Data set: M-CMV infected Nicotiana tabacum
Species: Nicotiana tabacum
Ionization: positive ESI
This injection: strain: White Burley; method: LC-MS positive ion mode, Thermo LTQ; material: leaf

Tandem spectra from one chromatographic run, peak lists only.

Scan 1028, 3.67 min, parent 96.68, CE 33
m/e	RA
68.91	1
96.89	100

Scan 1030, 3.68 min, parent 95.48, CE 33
m/e	RA
94.97	100

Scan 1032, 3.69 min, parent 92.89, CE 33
m/e	RA
60.98	1
93.06	100

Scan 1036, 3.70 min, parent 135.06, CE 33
m/e	RA
88.93	33
135.06	100

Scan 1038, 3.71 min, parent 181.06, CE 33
m/e	RA
133.02	61
133.99	100
135.05	22
163.04	14

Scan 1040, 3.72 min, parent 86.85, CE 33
m/e	RA
85.96	73
86.95	100

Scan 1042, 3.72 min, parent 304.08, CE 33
m/e	RA
172.14	5
198.99	17
200.12	64
218.12	11
286.76	100

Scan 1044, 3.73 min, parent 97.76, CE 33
m/e	RA
54.91	2
97.87	100

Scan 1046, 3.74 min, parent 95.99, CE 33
m/e	RA
94.99	63
95.97	100

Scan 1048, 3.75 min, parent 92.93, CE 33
m/e	RA
60.73	2
74.00	1
92.94	100

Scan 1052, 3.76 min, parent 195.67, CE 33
m/e	RA
163.15	46
163.89	100
177.05	7
178.01	9
181.54	6

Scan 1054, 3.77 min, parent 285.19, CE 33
m/e	RA
147.02	32
211.09	16
223.00	19
229.06	28
253.13	16
257.15	38
258.25	21
266.17	40
267.21	100
268.16	15

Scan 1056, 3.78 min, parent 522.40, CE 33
m/e	RA
192.04	16
193.00	6
227.31	5
328.44	12
329.38	100
330.32	18
331.36	6
503.54	22
504.49	41
505.48	23

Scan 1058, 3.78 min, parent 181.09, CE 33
m/e	RA
132.03	4
132.99	73
133.98	100
135.03	27
162.11	6
162.92	16

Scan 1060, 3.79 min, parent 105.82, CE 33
m/e	RA
59.78	1
73.02	2
76.93	1
86.89	3
87.97	5
88.83	2
105.94	100

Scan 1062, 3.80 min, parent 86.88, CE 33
m/e	RA
69.00	1
86.83	100

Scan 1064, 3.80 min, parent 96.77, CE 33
m/e	RA
95.90	100
96.91	92

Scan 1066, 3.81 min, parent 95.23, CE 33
m/e	RA
93.94	100
94.99	62

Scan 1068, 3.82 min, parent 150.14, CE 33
m/e	RA
122.05	5
123.16	15
130.12	4
130.98	16
132.02	21
133.10	4
148.07	1
150.08	100

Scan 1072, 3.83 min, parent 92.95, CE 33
m/e	RA
60.72	1
92.88	100

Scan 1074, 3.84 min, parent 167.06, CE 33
m/e	RA
92.86	5
119.89	9
121.01	40
134.76	100
137.92	6
138.99	8
147.96	6
148.95	36
150.00	75
152.95	8

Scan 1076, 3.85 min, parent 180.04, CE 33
m/e	RA
132.06	4
133.09	16
134.05	12
163.12	100

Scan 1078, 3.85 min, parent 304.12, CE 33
m/e	RA
166.07	100
191.17	9
199.06	18
286.84	94

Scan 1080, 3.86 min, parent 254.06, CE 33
m/e	RA
148.96	4
236.98	100

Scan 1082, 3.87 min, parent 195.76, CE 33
m/e	RA
148.98	7
150.09	5
163.15	37
163.98	100
177.00	12
178.03	10

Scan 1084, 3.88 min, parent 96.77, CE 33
m/e	RA
95.89	98
96.92	100

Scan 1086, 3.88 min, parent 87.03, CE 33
m/e	RA
85.95	68
86.91	100

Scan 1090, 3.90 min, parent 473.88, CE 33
m/e	RA
374.77	33
392.50	38
393.36	100
412.40	61
413.39	50
454.67	61
455.62	63
456.60	69
457.41	61
458.46	39

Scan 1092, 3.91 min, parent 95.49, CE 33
m/e	RA
94.97	97
95.92	100

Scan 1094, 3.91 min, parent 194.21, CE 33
m/e	RA
165.92	100
167.03	20

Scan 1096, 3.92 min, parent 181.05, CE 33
m/e	RA
132.12	4
133.04	61
134.00	100
135.05	21
162.09	5
163.08	24

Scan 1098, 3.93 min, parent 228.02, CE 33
m/e	RA
210.98	100

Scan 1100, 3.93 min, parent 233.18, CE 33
m/e	RA
158.91	6
171.06	6
173.18	6
197.00	24
198.07	19
200.14	7
201.10	11
214.36	28
215.06	100
216.01	24

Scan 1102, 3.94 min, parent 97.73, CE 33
m/e	RA
54.93	2
68.97	2
97.98	100

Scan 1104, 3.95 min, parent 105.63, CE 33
m/e	RA
58.91	1
59.84	2
72.96	2
87.02	1
88.01	5
88.98	2
105.91	100

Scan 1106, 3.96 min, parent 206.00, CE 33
m/e	RA
188.92	100

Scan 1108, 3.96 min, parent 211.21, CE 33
m/e	RA
148.97	100
151.05	5
164.06	4
175.02	6
178.02	30
178.95	17
192.38	29
193.10	55
194.06	7

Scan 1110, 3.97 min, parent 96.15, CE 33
m/e	RA
66.99	1
95.80	100

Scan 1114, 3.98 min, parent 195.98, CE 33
m/e	RA
149.52	16
150.14	100
163.06	10
163.87	25

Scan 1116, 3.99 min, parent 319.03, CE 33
m/e	RA
135.78	13
241.21	16
245.37	17
273.62	13
274.44	13
283.39	18
286.01	24
291.26	22
300.38	81
301.28	100

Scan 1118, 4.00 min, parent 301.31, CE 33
m/e	RA
133.04	86
134.07	100
271.24	11

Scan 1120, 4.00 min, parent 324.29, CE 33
m/e	RA
172.14	6
189.03	5
189.93	55
191.07	9
293.32	25
294.18	100
295.24	28

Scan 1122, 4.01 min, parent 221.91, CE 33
m/e	RA
175.14	28
176.00	27
178.14	44
188.95	36
189.93	34
193.17	30
194.18	27
203.07	100
204.11	77
205.14	38

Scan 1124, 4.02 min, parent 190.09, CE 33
m/e	RA
154.93	5
172.90	100

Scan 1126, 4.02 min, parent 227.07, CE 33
m/e	RA
180.08	26
195.14	100
208.99	71

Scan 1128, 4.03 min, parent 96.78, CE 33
m/e	RA
68.95	1
96.92	100

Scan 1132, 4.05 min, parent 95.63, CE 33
m/e	RA
94.85	75
95.86	100

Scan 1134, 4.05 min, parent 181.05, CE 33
m/e	RA
132.00	4
133.05	65
134.07	100
135.02	21
148.94	4
162.14	7
163.10	25

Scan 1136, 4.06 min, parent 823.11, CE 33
m/e	RA
506.38	18
538.31	100
627.39	44
643.33	27
659.28	83
660.33	33
700.36	30
773.53	27
791.46	50
805.29	92

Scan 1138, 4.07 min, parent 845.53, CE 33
m/e	RA
690.45	18
691.50	7
722.48	17
723.51	7
813.44	100
814.46	35

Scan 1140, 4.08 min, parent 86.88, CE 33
m/e	RA
68.98	1
86.89	100

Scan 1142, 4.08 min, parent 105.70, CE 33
m/e	RA
59.95	3
72.85	2
76.77	1
86.98	2
87.97	5
88.93	2
105.91	100

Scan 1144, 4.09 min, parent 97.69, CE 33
m/e	RA
54.87	2
68.84	3
97.90	100

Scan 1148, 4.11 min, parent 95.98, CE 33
m/e	RA
95.02	72
95.95	100

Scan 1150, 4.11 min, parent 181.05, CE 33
m/e	RA
132.98	5
134.08	9
163.00	100

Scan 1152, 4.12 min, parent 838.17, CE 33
m/e	RA
643.44	13
657.42	11
674.78	14
675.66	32
714.46	100
804.46	31
805.43	60
806.64	13
819.35	35
820.63	18

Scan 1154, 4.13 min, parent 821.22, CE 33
m/e	RA
303.37	5
583.57	5
627.44	42
641.37	22
659.32	100
789.45	6
803.52	24

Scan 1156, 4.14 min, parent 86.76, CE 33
m/e	RA
59.00	1
69.02	1
69.91	1
86.84	100

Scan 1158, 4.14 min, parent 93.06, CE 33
m/e	RA
60.87	1
92.89	100

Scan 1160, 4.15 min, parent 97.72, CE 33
m/e	RA
54.91	2
68.94	2
97.86	100

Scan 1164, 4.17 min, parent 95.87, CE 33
m/e	RA
94.85	77
95.86	100

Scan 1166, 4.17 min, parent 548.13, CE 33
m/e	RA
531.21	100

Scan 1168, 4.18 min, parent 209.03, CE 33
m/e	RA
108.96	30
123.10	6
135.01	13
153.12	9
173.21	7
191.08	100

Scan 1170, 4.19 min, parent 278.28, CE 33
m/e	RA
90.95	14
104.94	13
117.02	16
155.02	10
190.98	11
233.24	100
234.21	18

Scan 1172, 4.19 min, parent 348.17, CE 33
m/e	RA
209.09	8
313.12	9
331.01	100

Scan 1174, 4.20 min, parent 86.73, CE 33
m/e	RA
69.02	1
87.00	100

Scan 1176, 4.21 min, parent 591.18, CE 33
m/e	RA
278.28	100

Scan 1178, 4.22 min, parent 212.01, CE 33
m/e	RA
195.04	100

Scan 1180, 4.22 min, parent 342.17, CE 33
m/e	RA
325.10	100

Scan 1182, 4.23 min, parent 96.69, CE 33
m/e	RA
95.84	91
96.90	100

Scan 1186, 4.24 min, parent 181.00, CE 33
m/e	RA
132.07	5
132.98	66
133.91	100
135.01	20
162.10	6
162.94	30

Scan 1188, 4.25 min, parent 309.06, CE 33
m/e	RA
136.83	6
233.19	43
273.25	23
276.50	6
277.39	4
280.93	15
290.26	8
291.19	100

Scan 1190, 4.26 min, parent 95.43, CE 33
m/e	RA
66.97	1
93.92	2
95.81	100

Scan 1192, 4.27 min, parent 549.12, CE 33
m/e	RA
172.03	10
174.04	28
189.98	73
351.33	18
352.01	100
531.50	6
532.38	11

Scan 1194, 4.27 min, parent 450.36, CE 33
m/e	RA
433.43	100

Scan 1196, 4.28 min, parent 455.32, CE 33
m/e	RA
257.26	7
311.15	12
327.29	100
328.31	12
367.22	17
368.14	5
385.37	13
411.29	42
412.29	10
437.49	15

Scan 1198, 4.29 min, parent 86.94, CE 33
m/e	RA
69.01	1
86.87	100

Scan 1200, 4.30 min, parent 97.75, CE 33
m/e	RA
54.89	2
68.83	4
69.93	1
78.88	1
97.88	100

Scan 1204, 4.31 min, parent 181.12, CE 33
m/e	RA
132.15	5
133.11	59
134.07	100
135.04	23
149.04	5
162.26	7
163.13	28

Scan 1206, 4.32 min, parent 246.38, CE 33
m/e	RA
87.89	16
102.01	12
106.00	16
202.19	6
228.32	100
229.24	19

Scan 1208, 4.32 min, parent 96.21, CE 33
m/e	RA
94.97	50
95.87	100

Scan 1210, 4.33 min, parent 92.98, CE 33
m/e	RA
61.03	2
93.05	100

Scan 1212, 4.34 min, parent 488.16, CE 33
m/e	RA
149.03	42
166.92	4
222.96	100
434.93	5

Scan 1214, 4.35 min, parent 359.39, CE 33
m/e	RA
313.13	100
314.21	15
316.35	6
317.23	21
318.29	4

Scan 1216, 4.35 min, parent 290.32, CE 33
m/e	RA
228.23	100
229.17	15
272.38	12

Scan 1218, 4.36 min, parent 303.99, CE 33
m/e	RA
134.07	18
135.03	47
136.03	9
199.09	19
285.47	7
286.11	6
286.80	100

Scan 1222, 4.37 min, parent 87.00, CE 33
m/e	RA
68.90	1
86.87	100

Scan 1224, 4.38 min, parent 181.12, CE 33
m/e	RA
133.01	65
133.99	100
135.07	26
148.95	5
163.06	29

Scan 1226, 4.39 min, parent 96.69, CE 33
m/e	RA
54.95	1
67.07	1
67.91	1
69.10	1
78.01	1
96.82	100

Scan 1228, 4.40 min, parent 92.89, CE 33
m/e	RA
60.82	2
74.99	1
92.96	100

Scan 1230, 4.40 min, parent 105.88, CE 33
m/e	RA
60.04	1
72.82	2
76.97	1
77.87	1
86.82	2
87.95	5
89.01	1
106.00	100

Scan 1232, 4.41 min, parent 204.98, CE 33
m/e	RA
168.97	10
170.06	28
186.13	63
187.05	100
187.98	6

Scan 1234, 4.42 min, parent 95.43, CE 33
m/e	RA
93.86	100

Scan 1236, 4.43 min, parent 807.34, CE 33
m/e	RA
522.36	7
613.35	44
645.37	100
652.45	5
684.50	19
775.44	51

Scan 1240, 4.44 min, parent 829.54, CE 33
m/e	RA
797.38	100
798.58	35

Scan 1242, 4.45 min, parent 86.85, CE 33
m/e	RA
68.90	1
86.87	100

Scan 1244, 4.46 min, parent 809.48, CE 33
m/e	RA
613.43	17
614.43	25
615.40	5
645.41	9
646.43	17
684.48	4
685.48	5
775.64	69
776.55	100
777.48	25

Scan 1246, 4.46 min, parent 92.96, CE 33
m/e	RA
61.06	1
74.85	2
92.96	100

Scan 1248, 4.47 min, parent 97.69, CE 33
m/e	RA
54.92	3
68.84	3
97.95	100

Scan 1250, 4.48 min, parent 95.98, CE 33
m/e	RA
94.97	42
95.88	100

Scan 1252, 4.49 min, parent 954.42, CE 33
m/e	RA
627.41	9
639.53	10
669.39	9
760.43	7
791.58	12
792.48	100
831.54	13
922.66	7

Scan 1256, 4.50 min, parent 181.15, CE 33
m/e	RA
132.98	61
134.04	100
134.96	22
148.99	5
162.02	7
162.93	30

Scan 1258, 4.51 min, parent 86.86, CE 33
m/e	RA
85.91	70
86.91	100

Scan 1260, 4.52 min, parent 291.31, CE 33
m/e	RA
167.13	100
197.17	7
233.29	14
272.16	7
273.13	21

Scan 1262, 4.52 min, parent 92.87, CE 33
m/e	RA
60.98	1
92.87	100

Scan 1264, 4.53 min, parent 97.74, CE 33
m/e	RA
54.84	2
68.96	4
97.94	100

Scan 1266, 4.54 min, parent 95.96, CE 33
m/e	RA
94.93	52
95.90	100

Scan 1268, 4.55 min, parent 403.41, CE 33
m/e	RA
190.04	18
234.01	67
235.10	9
313.29	17
357.24	62
358.25	21
359.24	26
384.39	16
385.22	100
386.27	24

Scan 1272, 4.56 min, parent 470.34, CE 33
m/e	RA
453.37	100

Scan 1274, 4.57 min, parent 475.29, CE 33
m/e	RA
239.10	12
347.39	22
405.32	26
429.85	14
431.41	36
432.47	22
443.16	12
456.42	38
457.49	100
458.48	39

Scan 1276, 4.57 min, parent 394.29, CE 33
m/e	RA
191.11	10
209.18	82
377.12	100

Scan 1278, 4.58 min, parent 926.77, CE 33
m/e	RA
549.32	26
763.40	27
879.42	45
889.49	34
893.66	25
894.59	31
905.05	28
907.61	100
908.60	98
909.74	26

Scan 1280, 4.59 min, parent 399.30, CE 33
m/e	RA
307.39	41
309.25	56
325.20	49
339.39	100
363.27	24
366.47	40
367.21	27
380.46	93
381.42	76
382.38	39

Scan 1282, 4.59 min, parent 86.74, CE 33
m/e	RA
57.90	1
58.89	1
68.95	1
86.85	100

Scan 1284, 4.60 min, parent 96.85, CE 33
m/e	RA
95.83	99
96.90	100

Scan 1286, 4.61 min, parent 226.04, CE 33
m/e	RA
209.15	100

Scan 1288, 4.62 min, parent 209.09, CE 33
m/e	RA
133.03	15
133.99	100
135.00	29

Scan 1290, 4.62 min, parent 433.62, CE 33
m/e	RA
302.60	19
375.48	36
386.40	31
389.49	19
397.37	31
401.51	21
402.57	20
414.29	38
415.32	100
416.23	67
